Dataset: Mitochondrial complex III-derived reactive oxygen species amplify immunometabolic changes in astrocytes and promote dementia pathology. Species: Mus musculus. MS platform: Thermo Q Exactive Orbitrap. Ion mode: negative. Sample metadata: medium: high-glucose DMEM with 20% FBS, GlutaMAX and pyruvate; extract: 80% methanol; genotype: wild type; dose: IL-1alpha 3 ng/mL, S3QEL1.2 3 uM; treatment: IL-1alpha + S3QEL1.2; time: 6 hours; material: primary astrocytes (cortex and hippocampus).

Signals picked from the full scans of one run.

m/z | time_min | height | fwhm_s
401.129 | 10.31 | 6.0e4 | 7
270.003 | 10.31 | 5.8e4 | 24
341.109 | 10.31 | 5.5e4 | 5
148.044 | 10.31 | 4.9e4 | 14
279.077 | 10.33 | 3.2e5 | 10
503.166 | 10.33 | 2.9e5 | 7
128.010 | 10.33 | 2.3e5 | 7
194.906 | 10.33 | 1.7e5 | 11
221.984 | 10.33 | 1.2e5 | 6
156.001 | 10.33 | 9.5e4 | 19
136.991 | 10.33 | 7.5e4 | 7
179.014 | 10.33 | 7.4e4 | 15
401.065 | 10.33 | 6.7e4 | 5
243.039 | 10.33 | 4.7e4 | 6
129.030 | 10.33 | 4.1e4 | 7
161.036 | 10.33 | 3.9e4 | 6
227.201 | 10.33 | 3.5e4 | 5
297.972 | 10.35 | 2.9e5 | 6
492.119 | 10.35 | 1.3e5 | 5
140.072 | 10.35 | 1.0e5 | 13
564.996 | 10.35 | 7.8e4 | 7
157.050 | 10.35 | 5.2e4 | 22
157.062 | 10.35 | 3.9e4 | 10
521.034 | 10.37 | 3.1e5 | 5
114.056 | 10.37 | 2.8e5 | 10
396.005 | 10.37 | 2.7e5 | 6
418.000 | 10.37 | 2.3e5 | 7
286.978 | 10.37 | 1.7e5 | 7
375.107 | 10.37 | 1.7e5 | 5
624.065 | 10.37 | 1.6e5 | 8
646.048 | 10.37 | 1.3e5 | 6
433.113 | 10.37 | 1.3e5 | 7
417.060 | 10.37 | 1.2e5 | 6
328.962 | 10.37 | 1.2e5 | 15
543.015 | 10.37 | 1.1e5 | 7
771.061 | 10.37 | 8.1e4 | 8
468.152 | 10.37 | 7.1e4 | 5
205.017 | 10.37 | 6.8e4 | 8
542.999 | 10.37 | 6.5e4 | 12
151.051 | 10.37 | 3.7e4 | 11
